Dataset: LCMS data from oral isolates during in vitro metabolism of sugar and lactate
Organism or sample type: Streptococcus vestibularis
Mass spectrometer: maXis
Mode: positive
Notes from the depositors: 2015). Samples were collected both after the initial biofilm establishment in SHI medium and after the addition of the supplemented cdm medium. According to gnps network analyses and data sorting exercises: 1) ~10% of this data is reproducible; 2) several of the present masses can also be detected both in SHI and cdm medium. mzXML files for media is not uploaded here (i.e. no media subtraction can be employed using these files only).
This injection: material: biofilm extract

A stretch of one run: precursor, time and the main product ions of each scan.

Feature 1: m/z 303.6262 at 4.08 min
153.024	80
156.082	76
169.137	80
173.125	73
175.095	72
182.076	80
197.126	83
234.984	93
253.091	77
255.063	100
256.147	72
265.100	72
269.040	95
277.812	77

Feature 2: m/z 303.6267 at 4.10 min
143.094	53
160.045	50
170.044	58
170.101	50
188.103	56
211.116	57
226.122	56
237.054	51
248.109	55
251.033	100
269.043	85
271.090	52
274.050	56
297.040	58

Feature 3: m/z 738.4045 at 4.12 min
211.141	47
218.149	32
236.104	62
247.158	41
265.160	38
275.145	50
285.168	35
293.160	68
326.217	33
503.286	33
528.979	30
589.490	32
606.754	31
644.013	100

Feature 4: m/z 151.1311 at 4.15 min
94.062	6
99.003	8
108.904	7
110.973	7
118.066	6
118.986	8
120.082	18
121.084	7
132.075	7
134.093	31
135.103	100
136.109	11
137.023	7
151.131	31

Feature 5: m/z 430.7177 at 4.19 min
216.998	17
217.129	73
245.125	21
246.135	24
303.165	17
331.980	15
351.675	15
359.197	45
370.145	15
373.689	16
400.209	15
423.218	15
423.695	15
430.717	100

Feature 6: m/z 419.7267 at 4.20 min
155.082	20
183.151	22
213.086	19
214.096	19
217.131	28
218.138	11
230.113	100
231.117	43
245.129	17
252.132	11
335.176	15
337.225	28
365.218	30
397.181	12

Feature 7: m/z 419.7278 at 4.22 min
155.079	28
183.151	16
213.086	24
217.130	19
230.113	100
232.129	10
245.128	22
246.133	10
250.153	14
252.134	21
302.152	13
325.809	10
337.221	29
365.216	32

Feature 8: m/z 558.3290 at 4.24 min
126.054	16
128.983	11
171.149	22
195.117	19
263.138	52
282.108	16
350.336	11
359.737	11
360.190	100
361.193	24
362.198	15
431.035	11
495.600	13
558.327	19

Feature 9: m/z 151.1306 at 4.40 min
106.063	3
108.075	3
120.081	13
122.025	4
123.010	3
128.022	4
128.988	3
134.095	27
135.104	100
136.105	6
138.029	4
148.114	5
151.130	11

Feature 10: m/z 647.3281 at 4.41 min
174.046	9
199.137	8
305.140	10
367.227	7
420.227	16
428.211	9
504.577	8
529.524	7
559.305	7
562.076	8
611.962	7
644.009	100
644.099	10
645.012	46

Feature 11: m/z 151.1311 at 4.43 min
106.064	8
107.072	8
110.976	9
115.962	10
120.081	22
120.098	9
122.094	8
128.020	8
131.003	8
134.096	74
134.941	10
135.103	100
136.105	15
151.130	53

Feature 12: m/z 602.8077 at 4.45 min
116.067	28
217.133	40
226.154	28
227.102	21
262.153	21
263.845	22
317.173	22
488.244	24
490.254	40
490.880	24
491.325	23
504.702	23
516.159	23
602.807	100

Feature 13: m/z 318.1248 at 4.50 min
118.919	11
150.086	11
171.089	22
171.996	13
181.072	16
184.031	11
242.106	12
271.778	15
273.132	11
274.133	11
284.110	11
291.185	13
316.086	12
318.123	100

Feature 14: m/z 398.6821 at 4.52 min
157.973	10
212.104	11
262.126	10
276.712	11
317.141	19
327.150	10
331.214	12
349.146	13
354.911	11
358.004	11
366.993	19
367.998	12
397.141	11
398.680	100

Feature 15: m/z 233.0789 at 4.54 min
91.056	9
131.010	10
131.950	10
161.955	9
178.998	10
184.061	11
192.987	9
193.995	11
194.906	11
194.930	10
197.976	10
205.124	9
213.108	12
233.078	100

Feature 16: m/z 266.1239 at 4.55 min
106.065	86
106.082	90
111.113	76
130.073	84
130.925	84
140.007	82
183.111	86
201.037	77
207.090	87
221.131	90
222.171	99
223.081	100
230.059	77
257.112	94

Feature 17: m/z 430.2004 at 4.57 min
251.037	9
266.762	9
293.103	10
309.126	9
313.773	9
316.135	9
317.131	9
325.148	10
366.671	10
381.154	13
387.860	10
398.173	9
409.716	10
430.197	100

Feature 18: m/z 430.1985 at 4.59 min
173.125	13
260.711	12
261.129	13
287.153	14
303.137	12
310.152	21
313.205	12
347.411	13
380.660	29
381.162	22
383.213	11
403.844	11
408.179	20
430.196	100

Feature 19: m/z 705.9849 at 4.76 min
226.122	13
304.935	13
382.267	12
391.167	12
468.190	13
473.137	18
498.133	12
544.758	12
564.807	12
622.032	16
644.010	100
645.015	15
670.667	12
705.978	23

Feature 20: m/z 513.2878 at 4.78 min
120.082	6
171.148	18
195.114	8
199.143	17
200.149	9
245.112	100
246.117	7
342.183	14
358.216	7
373.167	6
405.701	14
414.217	36
414.716	9
455.269	15

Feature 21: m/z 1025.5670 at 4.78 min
245.120	16
455.279	34
456.261	16
486.267	24
555.345	17
583.323	58
584.320	22
682.393	25
753.445	17
781.460	14
782.451	16
827.426	49
828.420	22
1025.565	100

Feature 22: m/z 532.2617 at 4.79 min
123.081	11
347.697	9
355.248	9
357.168	10
360.164	9
385.168	9
410.183	9
419.206	16
433.192	15
440.683	9
447.654	13
504.899	9
525.270	12
532.258	100

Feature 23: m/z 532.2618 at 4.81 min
171.149	14
245.129	17
346.192	11
354.697	11
360.667	13
368.673	12
396.716	10
401.695	12
414.861	11
456.081	11
472.250	12
523.742	14
525.767	23
532.260	100

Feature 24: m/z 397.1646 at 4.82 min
137.011	14
224.091	14
314.055	15
329.137	18
331.125	15
339.980	15
346.666	15
366.008	16
367.826	17
369.822	16
377.035	15
379.870	16
387.006	16
397.164	100

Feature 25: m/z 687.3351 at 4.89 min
185.091	15
212.102	19
217.085	24
229.154	100
230.155	22
288.118	18
440.250	33
441.255	18
489.219	12
534.216	30
587.240	14
678.831	14
679.314	20
687.328	52

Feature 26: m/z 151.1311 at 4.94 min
91.054	7
93.072	9
119.050	11
120.081	11
128.020	7
128.992	11
132.007	7
134.097	42
135.104	100
135.133	10
136.105	34
149.117	13
149.154	8
151.130	43

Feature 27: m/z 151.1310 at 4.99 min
91.977	6
106.069	5
108.077	5
119.067	6
120.080	9
123.125	5
131.048	5
134.096	75
135.104	100
136.106	12
137.109	6
149.013	6
149.055	5
151.132	29

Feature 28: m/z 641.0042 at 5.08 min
155.079	69
177.084	72
217.124	88
282.208	72
389.166	75
400.317	99
471.528	66
483.986	92
514.248	73
572.519	81
573.991	94
603.018	100
614.658	70
622.806	81

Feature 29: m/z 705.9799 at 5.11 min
181.097	13
217.996	15
436.960	12
451.963	11
502.920	13
511.224	14
585.318	11
607.372	13
629.894	16
639.485	17
644.007	100
645.016	17
690.280	12
705.980	19

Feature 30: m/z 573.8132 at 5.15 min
171.152	30
199.116	11
199.143	25
218.134	13
222.147	9
337.998	9
378.867	9
474.743	100
475.243	75
475.747	26
508.216	11
515.775	9
565.583	10
573.810	66

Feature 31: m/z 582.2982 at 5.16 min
120.085	14
172.146	14
332.176	17
395.232	14
397.205	20
409.668	14
411.128	15
425.188	13
431.102	15
483.223	19
535.264	22
548.803	14
570.278	14
582.293	100

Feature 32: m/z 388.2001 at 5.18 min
171.147	100
184.050	19
196.970	19
214.193	19
239.109	19
271.949	20
272.964	18
306.096	22
310.938	18
318.133	18
320.136	18
338.162	18
358.041	18
358.919	20

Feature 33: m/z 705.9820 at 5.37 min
188.103	13
316.005	15
398.113	12
418.888	12
464.493	12
502.898	11
542.865	12
563.526	12
583.538	16
586.017	12
629.365	13
644.010	100
645.020	14
667.682	14

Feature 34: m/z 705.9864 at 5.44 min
241.147	16
377.253	16
395.940	19
449.893	15
475.108	21
509.322	22
514.984	18
522.208	16
586.055	17
617.988	15
644.009	100
645.008	32
646.718	16
705.983	16

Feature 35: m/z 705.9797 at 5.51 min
183.963	14
287.134	13
287.165	14
320.963	11
325.220	13
361.204	13
403.996	12
422.419	13
440.228	13
455.227	13
633.290	14
644.010	100
704.375	12
705.986	22

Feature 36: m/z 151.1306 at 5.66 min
108.077	6
120.081	15
122.034	5
123.012	5
129.024	5
132.002	11
133.084	6
134.096	45
134.943	6
135.104	100
136.107	13
145.101	5
148.114	6
151.130	8

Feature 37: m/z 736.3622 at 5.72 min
115.038	35
183.149	15
383.459	15
500.032	15
507.389	15
520.854	14
532.248	15
595.828	15
595.901	14
613.396	14
635.887	14
644.006	100
676.504	14
736.357	31

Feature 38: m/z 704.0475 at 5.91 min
195.005	15
288.174	18
310.668	16
376.017	13
379.735	14
409.382	12
425.200	12
425.714	13
429.149	14
525.771	13
593.342	12
606.882	13
628.352	12
644.006	100

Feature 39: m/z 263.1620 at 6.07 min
110.972	8
136.927	7
186.994	12
198.958	9
213.108	12
219.208	7
224.008	8
226.107	9
226.894	9
252.984	11
261.117	23
261.131	9
263.162	100

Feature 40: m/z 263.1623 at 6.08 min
163.992	7
170.062	7
175.061	14
181.931	6
193.004	6
195.929	8
209.982	7
210.134	7
212.913	9
233.103	8
239.078	9
261.111	20
261.131	8
263.161	100

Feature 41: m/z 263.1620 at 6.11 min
128.988	9
131.089	11
136.929	9
149.132	12
159.115	10
167.024	10
188.945	12
191.106	9
227.915	11
237.033	11
237.910	10
240.095	13
261.127	20
263.161	100

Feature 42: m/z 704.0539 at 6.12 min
184.071	13
194.930	17
208.108	13
312.192	14
387.163	12
393.931	12
465.548	18
478.929	15
557.326	13
629.160	14
644.004	100
644.114	14
645.006	20
646.009	13

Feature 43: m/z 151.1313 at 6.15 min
94.064	3
110.006	3
120.082	12
122.097	3
134.096	25
135.104	100
136.107	12
151.130	18

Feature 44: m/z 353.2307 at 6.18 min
150.971	20
181.016	16
189.046	15
197.090	15
230.935	13
286.740	14
299.245	16
303.189	13
313.135	17
318.998	18
327.982	18
342.683	15
351.216	33
353.232	100

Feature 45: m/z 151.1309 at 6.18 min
107.070	4
110.970	4
117.058	4
119.065	4
120.081	9
123.043	4
132.002	4
133.006	4
134.095	28
135.104	100
136.105	19
137.111	6
149.117	4
151.132	28

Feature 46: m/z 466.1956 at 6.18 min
205.769	20
245.111	20
285.121	20
304.120	13
346.159	12
373.855	12
378.137	12
387.131	12
390.143	14
392.169	15
433.208	12
453.654	13
464.210	12
466.192	100

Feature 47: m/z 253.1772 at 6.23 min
114.991	12
140.040	18
142.940	12
149.081	11
149.132	11
151.007	13
151.056	10
158.927	12
168.106	11
194.012	11
195.097	13
207.108	24
210.100	13
253.176	100

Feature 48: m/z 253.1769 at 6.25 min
115.033	17
119.082	20
134.101	18
149.129	32
166.086	16
174.025	18
188.934	16
193.037	21
194.940	21
205.099	16
207.112	22
233.148	18
247.121	17
253.175	100

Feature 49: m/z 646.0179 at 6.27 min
484.380	3
532.211	4
532.854	3
644.009	100

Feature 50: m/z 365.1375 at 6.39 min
124.037	11
157.021	12
192.913	12
198.951	11
224.980	13
281.002	13
303.162	12
319.087	12
319.930	12
323.987	17
339.783	12
346.959	16
363.204	12
365.137	100

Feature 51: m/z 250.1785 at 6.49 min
114.917	8
131.000	9
145.104	10
149.901	9
178.038	10
186.996	12
188.022	8
191.013	10
192.946	8
193.051	10
205.016	8
228.962	8
230.114	10
250.178	100

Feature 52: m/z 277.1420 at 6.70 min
128.067	8
130.007	9
149.918	9
155.057	9
157.053	8
173.045	8
179.067	7
186.986	8
201.047	20
210.036	8
212.942	13
233.082	9
257.250	7
277.141	100

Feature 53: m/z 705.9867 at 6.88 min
319.901	14
365.125	13
375.168	16
375.257	17
396.345	18
531.651	12
531.697	12
583.404	15
616.853	14
622.941	15
630.878	13
644.009	100
645.016	26
647.579	15

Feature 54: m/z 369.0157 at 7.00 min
100.983	61
171.021	52
174.861	52
197.993	52
218.202	61
238.005	73
252.939	52
312.132	61
320.895	52
323.222	100
342.805	74
349.000	97
358.013	63
360.014	65

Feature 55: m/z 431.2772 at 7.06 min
162.946	16
231.901	11
255.115	13
283.128	12
283.162	11
313.829	12
334.888	11
340.079	11
349.986	11
369.098	17
385.219	12
405.001	18
429.252	11
431.279	100

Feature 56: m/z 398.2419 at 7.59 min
107.965	20
115.960	14
180.006	15
194.933	14
253.088	15
267.121	15
271.998	15
312.146	17
316.161	13
329.256	17
340.091	14
347.994	15
376.994	15
398.241	100

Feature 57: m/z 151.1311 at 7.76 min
106.061	3
120.079	13
122.095	5
134.096	42
135.104	100
136.106	13
137.110	3
148.111	5
151.131	19

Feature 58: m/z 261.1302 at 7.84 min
162.140	13
162.949	13
193.021	14
193.995	13
198.902	15
201.168	15
215.976	13
217.162	19
219.940	13
221.146	14
222.178	27
228.116	16
242.072	14
261.129	100

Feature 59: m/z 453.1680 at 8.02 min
144.046	10
187.114	9
202.950	10
214.920	11
273.181	10
299.155	9
350.989	9
362.052	11
364.951	10
375.207	14
376.036	10
405.101	11
406.288	11
453.166	100

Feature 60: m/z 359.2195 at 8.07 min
188.915	7
190.977	7
192.905	6
209.996	7
227.068	6
229.963	8
258.890	6
281.166	5
285.874	6
316.936	6
342.919	6
353.192	6
357.213	9
359.218	100

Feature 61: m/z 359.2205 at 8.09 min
140.967	4
181.057	4
216.149	4
251.921	4
261.101	5
272.941	4
278.031	4
284.950	5
307.034	4
320.995	4
340.928	4
341.259	4
357.202	14
359.218	100

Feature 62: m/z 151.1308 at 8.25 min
120.080	7
122.094	5
134.097	33
135.104	100
136.107	9
151.131	15

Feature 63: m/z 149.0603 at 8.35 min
105.033	30
106.003	3
106.035	5
120.080	4
134.095	34
135.104	100
136.107	8
149.059	52

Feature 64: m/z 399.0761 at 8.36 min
115.967	10
149.059	24
149.984	8
160.990	17
179.002	35
197.013	41
215.021	14
285.067	8
289.940	8
325.806	10
337.103	12
352.931	9
377.014	9
399.074	100

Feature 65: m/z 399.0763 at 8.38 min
105.035	25
106.035	9
113.001	10
149.059	46
160.990	31
179.000	24
197.013	23
285.066	16
337.101	16
338.119	11
368.014	12
372.086	12
395.114	10
399.076	100

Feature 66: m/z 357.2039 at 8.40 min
195.045	15
201.950	10
210.949	13
229.194	10
255.128	12
273.945	11
293.175	16
300.037	11
302.116	10
314.207	11
317.220	10
339.190	10
355.187	16
357.202	100

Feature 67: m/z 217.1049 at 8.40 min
105.032	73
147.117	13
160.989	100
167.091	13
169.093	12
174.994	13
177.031	14
179.000	83
180.001	20
186.048	26
195.046	31
197.010	47
215.021	38
217.105	50

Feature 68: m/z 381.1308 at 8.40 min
105.039	7
116.983	7
149.062	9
193.937	9
274.937	7
278.911	7
295.203	7
306.961	7
334.113	8
335.048	8
355.928	7
356.266	7
379.183	10
381.130	100

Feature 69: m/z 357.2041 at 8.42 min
135.967	10
149.062	27
180.060	10
182.996	9
239.100	14
255.222	11
263.890	9
283.125	12
288.918	11
305.053	12
336.109	11
339.203	12
355.140	9
357.201	100

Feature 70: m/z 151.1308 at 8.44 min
120.080	6
132.003	3
134.096	29
135.104	100
136.106	11
149.058	4
151.131	13

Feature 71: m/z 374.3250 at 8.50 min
154.070	11
216.910	7
255.230	50
256.233	20
265.123	12
279.074	8
279.214	7
309.035	7
311.946	8
318.007	9
318.998	8
320.992	8
358.015	8
374.326	100

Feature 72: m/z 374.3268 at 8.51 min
95.082	5
155.089	4
175.145	4
196.116	4
237.922	4
255.231	100
256.234	32
257.238	6
315.185	5
327.860	5
329.137	5
330.018	4
372.257	4
374.326	91

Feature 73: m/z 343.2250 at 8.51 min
105.034	10
112.924	11
163.078	10
165.087	10
184.955	12
187.222	10
269.150	10
286.308	11
316.894	13
323.231	10
324.116	14
341.204	11
341.257	11
343.225	100

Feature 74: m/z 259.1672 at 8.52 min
129.072	14
129.094	13
143.080	12
148.084	10
154.943	9
157.098	11
185.102	12
185.150	16
188.915	9
193.001	11
199.073	12
209.953	13
243.194	12
259.166	100

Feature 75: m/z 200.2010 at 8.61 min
101.949	23
114.959	14
122.946	14
128.954	22
130.966	14
131.080	14
140.960	15
148.064	16
155.144	15
156.082	19
158.973	28
165.088	29
178.017	14
200.200	100

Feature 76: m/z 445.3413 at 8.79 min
121.100	10
195.131	10
196.970	9
214.001	9
249.086	12
252.120	9
323.886	8
339.654	8
341.233	11
359.334	10
377.013	11
399.230	9
443.206	9
445.336	100

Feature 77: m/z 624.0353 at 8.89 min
289.942	3
393.968	5
413.979	3
415.971	3
455.986	8
475.991	5
477.988	8
540.006	10
558.017	6
622.029	100
624.035	4

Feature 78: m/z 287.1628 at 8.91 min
118.048	8
143.087	10
145.113	12
147.115	9
161.095	8
201.131	9
220.031	9
227.139	12
245.921	8
254.928	9
263.156	8
272.083	9
278.954	12
287.161	100

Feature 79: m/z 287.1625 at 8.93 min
129.056	12
135.082	11
153.135	10
159.113	10
171.110	10
189.019	12
192.985	11
201.128	12
269.188	19
269.223	13
275.733	13
278.177	10
282.944	11
287.163	100

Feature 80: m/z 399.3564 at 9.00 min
178.893	13
182.912	12
194.004	12
201.933	12
237.153	12
241.058	12
296.293	100
297.298	16
343.229	17
346.981	13
348.982	12
368.002	15
375.971	12
378.014	19

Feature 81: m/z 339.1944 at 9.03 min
141.895	12
180.961	13
184.077	13
196.183	12
203.961	14
208.091	12
257.997	12
258.973	11
281.176	15
319.937	14
332.220	11
337.102	30
337.169	22
339.191	100

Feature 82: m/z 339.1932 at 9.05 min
97.066	34
181.038	31
207.884	37
237.159	32
259.168	32
282.917	33
298.151	51
316.094	32
316.200	31
321.234	30
337.103	30
337.154	31
337.180	31
339.189	100

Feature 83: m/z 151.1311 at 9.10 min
120.079	6
134.096	35
135.104	100
136.107	16
151.131	12

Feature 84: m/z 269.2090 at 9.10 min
110.106	16
119.082	15
133.102	16
174.132	17
183.144	16
187.133	14
215.176	12
224.023	12
226.173	15
229.121	19
229.999	18
248.079	13
265.113	14
269.208	100

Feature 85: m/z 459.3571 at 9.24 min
176.992	3
218.131	3
285.161	3
324.965	3
339.285	4
355.072	3
372.878	3
386.885	3
388.452	3
419.254	5
430.139	3
437.310	3
439.139	4
459.354	100

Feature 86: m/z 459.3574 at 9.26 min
105.029	3
150.124	3
250.951	3
309.291	3
325.382	3
326.941	3
332.068	3
341.233	3
346.881	3
414.034	3
419.254	8
448.514	3
456.766	3
459.355	100

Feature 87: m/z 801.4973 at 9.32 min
135.003	14
181.084	14
184.050	16
341.204	13
424.930	20
513.017	17
580.034	19
597.851	13
607.343	15
633.025	17
641.218	13
724.022	13
733.774	18
801.493	100

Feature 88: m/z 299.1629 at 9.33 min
131.080	10
140.912	6
173.094	5
184.082	5
215.015	5
223.094	6
233.063	5
236.938	6
239.244	6
257.244	11
260.978	6
261.121	10
283.202	9
299.161	100

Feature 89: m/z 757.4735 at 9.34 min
148.060	12
173.036	10
243.934	10
265.956	13
329.194	10
357.168	9
365.133	11
383.674	13
445.261	13
472.955	10
549.148	10
655.126	10
698.119	10
757.464	100

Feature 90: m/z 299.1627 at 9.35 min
101.950	8
161.136	6
183.114	7
185.096	7
199.107	7
211.099	8
232.925	7
239.161	7
258.278	13
261.120	12
264.003	7
276.970	8
281.189	11
299.161	100

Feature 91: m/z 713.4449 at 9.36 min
109.974	7
206.041	5
276.907	5
294.974	5
437.185	6
458.124	5
474.922	5
508.811	6
533.608	7
615.922	5
637.142	5
644.018	8
667.270	6
713.441	100
